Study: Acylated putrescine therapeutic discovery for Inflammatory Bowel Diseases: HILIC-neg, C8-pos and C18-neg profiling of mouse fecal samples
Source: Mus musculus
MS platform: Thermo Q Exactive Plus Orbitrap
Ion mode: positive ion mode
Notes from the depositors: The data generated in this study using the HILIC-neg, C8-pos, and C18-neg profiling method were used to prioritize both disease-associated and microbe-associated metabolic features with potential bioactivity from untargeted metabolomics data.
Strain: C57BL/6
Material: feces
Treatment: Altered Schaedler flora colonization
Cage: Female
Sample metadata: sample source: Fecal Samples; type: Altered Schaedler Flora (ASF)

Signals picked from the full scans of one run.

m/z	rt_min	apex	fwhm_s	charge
731.204	7.52	6.0e5	8	-
553.413	7.52	2.2e5	9	-
623.207	7.52	2.1e5	7	-
824.262	7.52	2.9e5	7	-
622.956	7.52	2.8e5	8	-
638.814	7.53	8.8e5	9	3
716.528	7.53	7.8e5	8	3
927.191	7.53	6.0e5	8	-
657.593	7.53	5.4e5	4	1
451.376	7.53	1.1e6	4	1
731.538	7.53	7.3e5	8	-
446.421	7.53	7.2e5	3	1
564.431	7.53	6.7e5	4	1
429.394	7.53	5.3e5	3	1
569.385	7.53	5.2e5	4	1
633.712	7.53	3.6e5	7	-
732.207	7.53	2.9e5	6	-
402.394	7.54	7.4e5	3	1
405.373	7.54	7.0e5	5	1
542.156	7.54	3.2e5	7	-
552.911	7.54	3.2e5	7	-
410.387	7.54	3.0e5	3	1
615.499	7.54	3.0e5	8	1
823.928	7.54	2.2e5	5	-
579.439	7.54	1.9e5	9	1
611.699	7.54	4.3e5	7	-
611.448	7.54	3.7e5	7	1
622.705	7.54	3.7e5	7	-
622.455	7.54	3.4e5	6	1
442.405	7.54	3.3e5	4	-
949.204	7.54	3.2e5	7	1
633.461	7.54	2.3e5	6	-
407.350	7.55	4.8e5	4	1
427.379	7.55	2.9e5	5	1
395.368	7.55	2.8e5	3	-
449.376	7.55	6.7e5	3	1
444.420	7.55	5.8e5	4	1
409.383	7.55	9.3e5	3	-
926.689	7.56	5.9e5	9	1
541.905	7.56	3.0e5	7	2
809.253	7.56	2.8e5	6	-
599.447	7.56	1.2e6	4	1
568.428	7.56	1.2e6	5	-
702.522	7.56	5.9e5	9	-
591.418	7.56	5.8e5	4	1
567.421	7.56	4.8e5	14	-
653.454	7.56	4.6e5	4	1
611.950	7.56	3.7e5	5	-
531.149	7.56	3.1e5	8	-
612.200	7.56	2.3e5	3	-
666.527	7.56	2.1e5	8	-
717.532	7.57	3.0e5	7	-
809.587	7.57	3.2e5	9	3
794.577	7.58	3.7e5	5	-
600.943	7.58	3.2e5	9	-
780.905	7.58	2.2e5	7	-
710.534	7.59	9.9e5	6	1
701.853	7.59	7.2e5	8	3
702.856	7.59	2.9e5	7	-
530.898	7.59	2.7e5	6	-
795.246	7.59	3.2e5	7	-
688.181	7.59	2.8e5	9	-
600.692	7.60	5.2e5	6	-
626.536	7.60	5.2e5	6	1
589.686	7.60	5.2e5	8	-
589.937	7.60	3.2e5	7	-
520.143	7.60	2.5e5	6	-
631.491	7.61	1.1e6	4	1
687.846	7.61	6.1e5	9	-
780.236	7.61	5.3e5	8	-
794.912	7.61	3.9e5	9	-
519.892	7.61	2.5e5	4	-
658.978	7.61	1.9e5	7	2
672.836	7.61	9.8e5	9	-
687.177	7.61	8.7e5	9	-
780.570	7.61	3.6e5	8	-
578.930	7.61	3.1e5	8	-
999.737	7.62	1.9e5	9	2
687.512	7.63	8.8e5	9	-
672.502	7.63	8.5e5	8	-
578.428	7.63	3.7e5	8	-
673.171	7.63	7.3e5	8	-
779.902	7.63	4.3e5	8	-
641.354	7.63	3.7e5	4	2
589.435	7.63	3.2e5	9	-
545.513	7.63	3.0e5	3	1
578.679	7.63	4.5e5	9	-
366.140	7.63	2.2e5	4	-
751.220	7.64	5.1e5	9	-
665.523	7.64	4.8e5	5	-
648.223	7.64	3.9e5	6	-
387.362	7.64	2.3e5	4	-
568.174	7.64	1.9e5	6	-
544.509	7.65	6.2e5	4	-
409.344	7.65	2.7e5	4	1
765.226	7.65	4.4e5	8	3
395.368	7.65	3.0e5	5	1
750.551	7.66	6.2e5	8	1
673.507	7.66	2.9e5	8	-
567.673	7.66	4.6e5	7	-
659.229	7.66	2.2e5	7	-
657.827	7.67	1.0e6	9	3
383.367	7.67	6.6e5	3	1
640.588	7.67	3.2e5	5	1
843.275	7.67	2.6e5	4	3
647.972	7.67	2.5e5	7	2
978.726	7.67	2.1e5	7	-
567.924	7.67	3.3e5	7	-
591.499	7.67	2.1e5	3	-
637.216	7.67	4.4e5	6	-
626.209	7.67	4.3e5	8	-
750.885	7.68	7.5e5	8	-
637.466	7.68	3.0e5	6	-
740.522	7.68	1.0e6	4	1
736.210	7.68	9.9e5	8	-
625.958	7.68	3.5e5	6	1
977.723	7.68	2.8e5	8	2
573.528	7.68	2.5e5	4	-
884.544	7.68	2.5e5	5	-
955.710	7.69	5.3e5	9	2
401.399	7.69	5.2e5	3	-
828.934	7.69	2.8e5	7	3
637.718	7.69	1.9e5	5	-
418.426	7.69	4.6e5	3	1
636.965	7.69	2.7e5	7	-
843.944	7.69	1.9e5	6	-
423.381	7.70	8.9e5	3	1
735.875	7.70	8.2e5	7	1
572.525	7.70	6.0e5	4	-
736.544	7.70	5.9e5	8	-
556.531	7.70	2.9e5	5	1
678.508	7.70	2.2e5	10	1
626.711	7.70	1.9e5	7	-
615.203	7.70	5.1e5	8	-
814.594	7.70	3.3e5	6	-
687.479	7.70	2.0e5	4	-
684.745	7.70	1.9e5	6	-
626.460	7.71	4.4e5	6	-
397.368	7.71	2.5e5	5	1
644.154	7.71	5.3e5	8	-
556.666	7.71	4.5e5	7	2
956.713	7.71	3.6e5	8	-
438.347	7.71	2.9e5	4	-
644.490	7.71	2.2e5	8	-
721.200	7.71	9.3e5	7	3
1081.700	7.71	7.4e5	3	1
415.357	7.71	5.2e5	5	-
686.476	7.71	5.1e5	4	-
545.659	7.71	5.1e5	6	-
614.952	7.71	4.4e5	6	2
556.415	7.71	4.2e5	6	2
390.371	7.71	2.3e5	4	-
529.354	7.71	2.2e5	2	-
234.950	7.71	1.9e5	118	-
706.859	7.72	1.1e6	9	-
604.447	7.72	4.0e5	7	-
828.600	7.72	2.2e5	8	-
431.352	7.72	4.8e5	5	1
1040.674	7.72	4.6e5	4	1
813.924	7.72	3.3e5	5	3
684.495	7.72	1.9e5	2	-
545.409	7.73	3.5e5	7	2
673.990	7.73	2.6e5	5	-
546.161	7.73	2.3e5	4	-
800.252	7.73	2.0e5	6	-
675.544	7.73	1.9e5	4	-
451.334	7.74	5.2e5	4	-
750.712	7.74	4.9e5	4	1
847.731	7.74	4.8e5	3	1
603.945	7.74	4.7e5	7	-
534.653	7.74	3.6e5	7	2
772.695	7.74	2.7e5	4	-
648.443	7.74	6.7e5	4	1
799.249	7.74	3.7e5	9	3
674.475	7.74	2.2e5	5	1
673.487	7.74	2.2e5	4	-
707.193	7.75	7.7e5	8	-
812.567	7.75	4.3e5	4	1
615.704	7.75	2.7e5	5	-
673.740	7.75	2.5e5	7	-
447.383	7.75	2.4e5	5	1
1050.770	7.75	1.9e5	7	1
604.196	7.75	6.0e5	7	-
784.574	7.75	4.6e5	7	-
592.939	7.75	4.1e5	9	-
542.515	7.75	3.6e5	6	-
662.984	7.75	2.6e5	6	-
706.525	7.76	8.9e5	8	1
785.242	7.76	4.5e5	8	-
534.904	7.76	3.1e5	7	-
534.402	7.76	2.8e5	10	-
444.441	7.76	2.7e5	4	1
564.497	7.76	2.5e5	7	1
593.691	7.76	2.2e5	7	-
582.685	7.76	1.9e5	10	-
449.397	7.77	6.2e5	4	1
523.647	7.77	2.2e5	6	-
593.190	7.78	5.6e5	7	-
604.698	7.78	2.5e5	7	-
507.403	7.78	2.2e5	5	1
